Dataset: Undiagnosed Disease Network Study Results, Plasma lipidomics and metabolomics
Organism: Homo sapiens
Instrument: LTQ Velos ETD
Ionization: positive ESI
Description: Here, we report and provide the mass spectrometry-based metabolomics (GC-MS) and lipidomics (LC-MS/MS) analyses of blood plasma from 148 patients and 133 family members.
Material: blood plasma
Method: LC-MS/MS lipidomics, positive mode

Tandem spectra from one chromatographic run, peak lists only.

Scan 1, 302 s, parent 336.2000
95.1211	0.264
96.9661	0.286
113.0604	0.416
115.0751	0.384
123.0803	0.593
162.1289	0.391
208.1781	0.276
214.8080	0.297
318.1353	0.402
318.2107	1.000
325.2735	0.279

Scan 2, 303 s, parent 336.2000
101.1198	0.117
108.1098	0.054
111.1255	0.096
113.1106	0.086
115.1411	0.117
123.1089	0.121
124.1683	0.054
125.0657	0.042
131.1006	0.058
141.1546	0.092
149.1549	0.045
154.1635	0.037
169.1285	0.061
181.1023	0.042
189.1652	0.066
194.1388	0.051
206.1027	0.069
207.1943	0.048
222.2364	0.121
234.2336	0.059
244.2008	0.043
247.2918	0.044
248.2639	0.140
276.1615	0.131
278.1735	0.097
289.3592	0.037
290.2663	0.177
291.2999	0.065
292.2862	0.048
294.3648	0.043
300.2206	0.201
301.1235	0.140
304.3019	0.042
308.3854	0.041
318.2122	1.000
319.2495	0.666

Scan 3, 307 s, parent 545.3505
181.1722	0.062
195.1549	0.061
267.1202	0.059
303.2660	0.057
325.3783	0.060
343.3392	0.069
357.1692	0.066
415.1936	0.243
417.2479	0.068
427.2007	0.079
441.3026	0.089
445.3858	0.097
448.7028	0.076
457.2440	0.112
468.4468	0.083
469.3411	0.121
471.1973	0.095
472.8984	0.109
478.3262	1.000
482.4487	0.117
483.3917	0.103
484.2576	0.060
485.1852	0.235
486.6837	0.059
487.9302	0.729
489.1239	0.136
495.0663	0.205
499.4176	0.082
501.2125	0.067
509.2900	0.174
510.3499	0.227
513.2941	0.130
526.5219	0.262
527.3906	0.916
528.2636	0.573
536.0831	0.073

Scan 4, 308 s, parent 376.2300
97.1215	0.101
99.0450	0.353
101.0531	0.055
109.0587	0.035
111.1232	0.061
113.1176	0.100
115.1115	0.054
123.0351	0.086
125.0816	0.029
127.1337	0.030
141.0852	0.049
143.1045	0.029
153.1520	0.042
157.0299	0.400
169.1588	0.058
171.1941	0.031
181.0788	0.031
183.2062	0.022
185.1698	0.030
195.1385	0.024
215.0765	0.035
229.0490	0.028
246.2175	0.033
299.2156	0.066
301.2085	0.031
313.2153	0.045
316.3564	0.070
319.1188	0.101
320.1177	0.249
325.1976	0.036
331.2690	0.024
340.1336	0.029
341.1693	0.318
357.3417	0.058
358.2579	0.187
359.1830	1.000

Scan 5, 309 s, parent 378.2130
85.1076	0.171
95.1022	0.181
97.1199	0.541
99.0005	0.484
101.0586	0.189
109.0367	0.140
111.1257	0.263
113.0210	0.368
115.0711	0.438
121.0870	0.087
123.0826	0.513
127.1243	0.070
137.1411	0.102
139.0472	0.144
141.1795	0.338
142.1449	0.134
155.0935	0.106
157.0471	0.263
159.1117	0.148
171.0883	0.106
181.1228	0.076
185.2143	0.070
195.0612	0.110
248.1048	0.253
289.2912	0.093
290.1099	0.084
294.7805	0.098
311.1420	0.075
318.1347	0.301
324.8272	0.102
332.1975	0.087
336.0995	0.091
343.2265	0.304
359.3778	0.176
360.2615	1.000
361.2254	0.762

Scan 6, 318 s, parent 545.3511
269.2476	0.023
277.7530	0.044
299.8147	0.079
321.7897	0.075
322.8229	0.023
343.9753	0.060
365.8162	0.024
415.2266	0.023
444.5319	0.023
457.2609	0.026
463.0797	0.023
472.6570	0.026
478.2176	0.407
479.0680	0.034
485.1214	0.051
487.2899	0.026
502.8444	0.021
507.5643	0.039
510.2454	0.033
526.7233	0.044
527.5005	0.186
528.3704	0.075
536.1605	1.000
536.8809	0.188
537.5035	0.021

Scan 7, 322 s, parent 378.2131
99.0544	0.763
99.9729	0.070
101.1176	0.277
109.1302	0.081
111.0619	0.180
113.0269	0.350
121.0504	0.105
123.1490	0.256
129.1675	0.098
137.0955	0.124
139.0933	0.099
141.1064	0.380
142.1714	0.103
155.2022	0.136
157.0647	0.548
159.1410	0.092
181.2101	0.103
191.1458	0.071
230.9865	0.130
248.2208	0.266
249.3109	0.087
251.1573	0.073
262.2856	0.119
287.3041	0.134
289.2991	0.151
290.2494	0.143
301.2366	0.146
315.1956	0.073
319.6646	0.088
332.2902	0.131
342.3845	0.092
343.2013	0.386
359.3330	0.275
360.3368	0.985
361.2298	1.000
363.0102	0.078

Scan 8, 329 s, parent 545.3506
184.1711	0.045
272.2821	0.795
273.2578	0.690
274.3078	0.157
295.2584	0.051
305.1135	0.046
311.0465	0.043
355.2147	0.050
357.2072	0.072
370.0137	0.058
385.3776	0.058
413.0247	0.074
415.2974	0.155
441.2868	0.048
443.8995	0.061
445.1596	0.219
447.2178	0.064
451.0117	0.045
457.3352	0.065
459.2409	0.096
459.9421	0.066
472.4612	0.085
478.4566	1.000
482.1208	0.073
483.3732	0.067
485.0102	0.147
487.3532	0.074
500.3235	0.042
501.3228	0.110
509.3692	0.164
510.4391	0.164
513.3616	0.107
526.6543	0.111
527.4189	0.656
528.3231	0.256
536.3503	0.121

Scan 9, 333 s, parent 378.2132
95.1158	0.085
97.1214	0.517
111.0585	0.195
113.0934	0.499
115.1532	0.495
123.1649	0.377
125.0358	0.077
131.1155	0.073
139.1507	0.168
141.0383	0.302
142.0909	0.140
153.1627	0.108
155.0557	0.165
157.0530	0.479
159.1032	0.102
171.1550	0.098
181.1658	0.081
195.0580	0.109
203.2134	0.090
248.0817	0.252
257.1078	0.077
262.3278	0.074
273.2551	0.089
290.2131	0.113
311.2245	0.081
315.2683	0.195
316.2471	0.074
318.0081	0.393
318.8839	0.172
320.3199	0.172
343.2779	0.246
346.2638	0.154
360.2938	0.953
361.2736	1.000
363.2202	0.072
369.1814	0.068

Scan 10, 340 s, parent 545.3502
100.0760	0.022
103.0387	0.027
104.1071	0.078
123.0427	0.022
137.0562	0.022
184.0739	0.177
272.2590	0.633
273.2624	1.000
274.2653	0.452
526.3820	0.021

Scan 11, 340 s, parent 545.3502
272.2702	0.870
273.2797	1.000
274.2991	0.133
444.2722	0.059
444.9524	0.140
445.9649	0.021
458.9715	0.024
485.2082	0.025
487.4059	0.025
510.3234	0.032
526.3297	0.030
527.3992	0.143
528.4267	0.052

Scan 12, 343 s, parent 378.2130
85.1147	0.078
97.0730	0.424
99.0651	0.549
101.0848	0.376
109.0772	0.093
113.0045	0.354
115.1303	0.693
121.1435	0.070
123.1415	0.403
129.0954	0.066
137.0574	0.101
138.1032	0.066
139.0984	0.088
141.1613	0.415
154.9914	0.139
157.1332	0.446
158.9756	0.154
171.0411	0.106
181.2350	0.084
227.2597	0.085
236.7360	0.074
248.2183	0.371
289.2841	0.149
290.2701	0.123
293.3609	0.064
301.2411	0.113
318.2234	0.290
320.3097	0.104
322.2482	0.096
336.4135	0.095
341.6659	0.108
343.2301	0.275
359.3653	0.229
360.2580	1.000
361.2015	0.854
369.1079	0.148

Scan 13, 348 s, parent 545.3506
184.0406	0.346
185.1349	0.188
186.1400	0.087
273.3016	0.122
283.1698	0.104
327.2419	0.088
328.3624	0.078
329.2126	0.099
355.1449	0.138
363.1832	0.078
415.2497	0.158
423.4938	0.100
429.3817	0.081
441.2478	0.108
443.4178	0.163
444.8239	0.884
446.1906	0.150
468.2589	0.109
469.4223	0.095
471.3195	0.085
473.4616	0.091
482.9005	0.253
484.0164	0.103
485.2704	0.277
487.3968	0.258
491.1698	0.080
499.4556	0.105
501.3170	0.085
509.4129	0.111
510.2946	0.223
513.4789	0.089
526.3577	0.421
527.3958	1.000
528.3345	0.487
536.2461	0.573
536.9609	0.117

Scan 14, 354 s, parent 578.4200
448.2673	0.024
559.8151	0.104
560.4211	1.000
561.2051	0.132

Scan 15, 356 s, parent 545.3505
123.1006	0.086
211.1115	0.098
245.2108	0.081
255.2550	0.114
269.1915	0.094
271.0394	0.082
315.1317	0.080
327.3222	0.129
341.3258	0.088
355.2549	0.095
357.3412	0.121
359.2348	0.115
369.2129	0.081
413.2495	0.105
414.2972	0.087
415.2635	0.212
424.2425	0.097
431.3069	0.109
443.1087	0.089
445.4201	0.104
455.5419	0.082
457.2393	0.100
469.2928	0.169
483.4272	0.179
485.1640	0.222
487.2057	0.247
499.2505	0.082
509.2993	0.133
510.4482	0.179
511.3242	0.110
513.4346	0.207
517.4707	0.081
526.3488	0.562
527.3699	1.000
528.3395	0.675
536.2233	0.230

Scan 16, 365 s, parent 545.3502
184.0482	0.075
185.1952	0.055
195.2093	0.061
239.1982	0.057
241.1368	0.064
267.1497	0.099
271.1947	0.067
295.0820	0.114
297.1561	0.066
305.1911	0.066
313.2580	0.062
339.2134	0.080
355.2502	0.107
359.0592	0.129
415.2573	0.100
431.1797	0.080
455.3766	0.081
457.4249	0.107
461.2556	0.054
468.2856	0.078
471.4027	0.122
473.2348	0.124
479.4782	0.054
483.3926	0.099
485.2666	0.176
487.3181	0.200
499.3801	0.143
501.4967	0.118
503.2158	0.068
509.3815	0.170
510.4474	0.274
513.3333	0.056
526.1810	0.367
527.3476	1.000
528.3033	0.447
536.3202	0.074

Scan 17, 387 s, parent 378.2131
95.1071	0.152
97.0539	0.398
99.0333	0.520
101.0973	0.232
109.1396	0.066
111.1375	0.202
113.0989	0.290
115.1226	0.413
117.0805	0.058
123.1348	0.235
125.0405	0.057
137.1644	0.142
139.1035	0.075
141.0868	0.304
142.1454	0.106
155.1178	0.072
157.1096	0.454
169.1812	0.077
171.1260	0.072
187.1293	0.063
195.2144	0.126
197.1194	0.053
231.0735	0.107
248.2518	0.310
270.1854	0.056
290.1806	0.074
311.2437	0.075
315.2200	0.082
318.1946	0.226
320.1408	0.093
327.1490	0.058
342.2036	0.225
343.2121	0.299
359.2522	0.330
360.2614	1.000
361.1712	0.893

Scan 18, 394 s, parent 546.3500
104.1071	0.038
184.0737	1.000
185.0774	0.332
186.0781	0.256
528.3346	0.028

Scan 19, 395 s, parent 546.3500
124.9975	0.022
184.0343	1.000
185.0279	0.340
186.0323	0.143
526.4883	0.036
527.3265	0.704
528.3226	0.817
529.3337	0.141

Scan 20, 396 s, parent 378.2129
93.1241	0.071
97.1316	0.257
99.1033	0.392
101.0621	0.195
111.1474	0.228
113.1026	0.182
115.0913	0.329
123.1388	0.251
127.1217	0.066
141.0734	0.146
151.0803	0.072
155.1018	0.099
157.0477	0.414
159.1606	0.089
195.1216	0.090
227.2072	0.063
231.0134	0.167
248.0770	0.243
261.3037	0.063
289.2339	0.063
290.2166	0.109
292.3158	0.134
301.2978	0.081
315.2668	0.079
318.2489	0.221
320.2745	0.088
324.0834	0.104
327.2814	0.092
334.3834	0.068
341.2318	0.086
342.3385	0.120
343.1964	0.147
359.3421	0.262
360.3034	1.000
361.2514	0.777
369.3914	0.070

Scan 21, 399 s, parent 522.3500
104.1071	0.030
184.0738	1.000
185.0774	0.403
186.0781	0.268
504.3359	0.026

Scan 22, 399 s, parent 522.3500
184.0560	0.930
185.0595	0.375
186.0696	0.231
502.4350	0.046
503.3921	0.324
504.3725	1.000

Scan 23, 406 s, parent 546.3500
104.1071	0.380
105.1104	0.119
125.0001	0.031
167.9802	0.039
184.0738	1.000
185.0775	0.329
186.0782	0.176
485.2055	0.051
503.2153	0.023
527.3333	0.032
528.3372	0.073
546.3467	0.132

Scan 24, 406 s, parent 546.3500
184.0502	0.318
185.0727	0.113
186.0455	0.030
485.1831	0.031
526.5070	0.036
527.3921	1.000
528.3599	0.709
529.3452	0.279

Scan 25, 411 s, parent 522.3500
104.1070	0.460
105.1103	0.148
184.0737	1.000
185.0773	0.366
186.0780	0.237
503.3335	0.033
504.3361	0.150
522.3464	0.609

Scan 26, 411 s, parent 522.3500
184.0901	0.286
185.0734	0.119
186.0871	0.056
502.4599	0.037
503.4232	0.525
504.4018	1.000

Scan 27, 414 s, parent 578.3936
405.2445	0.023
518.3478	0.022
519.4442	0.064
520.3622	1.000
543.2810	0.047
545.4677	0.022
559.4517	0.068
560.4194	0.122
561.3484	0.141
569.1856	0.055
570.0575	0.028

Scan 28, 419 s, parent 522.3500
104.1070	0.415
105.1102	0.151
184.0737	1.000
185.0773	0.413
186.0780	0.262
339.2798	0.023
461.2045	0.030
504.3358	0.108
522.3466	0.230

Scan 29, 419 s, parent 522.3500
184.0553	0.193
185.1120	0.082
186.0951	0.045
461.2636	0.021
502.4073	0.036
503.4350	0.180
504.3924	1.000

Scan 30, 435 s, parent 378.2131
85.1122	0.078
95.1044	0.060
97.0951	0.354
99.0505	0.513
101.1399	0.154
113.0527	0.228
115.1225	0.345
123.0826	0.264
125.0779	0.056
137.1636	0.059
141.1127	0.199
149.1024	0.077
155.1664	0.081
157.0688	0.457
159.1921	0.096
169.2101	0.077
171.0643	0.060
195.1413	0.184
196.1670	0.067
197.1335	0.056
208.1092	0.057
220.1654	0.062
248.1047	0.268
249.2628	0.055
271.2631	0.068
290.2724	0.078
311.2219	0.095
317.8387	0.314
320.3536	0.079
327.2000	0.124
332.3699	0.079
333.2713	0.100
343.2807	0.229
359.4097	0.290
360.2910	1.000
361.1691	0.841
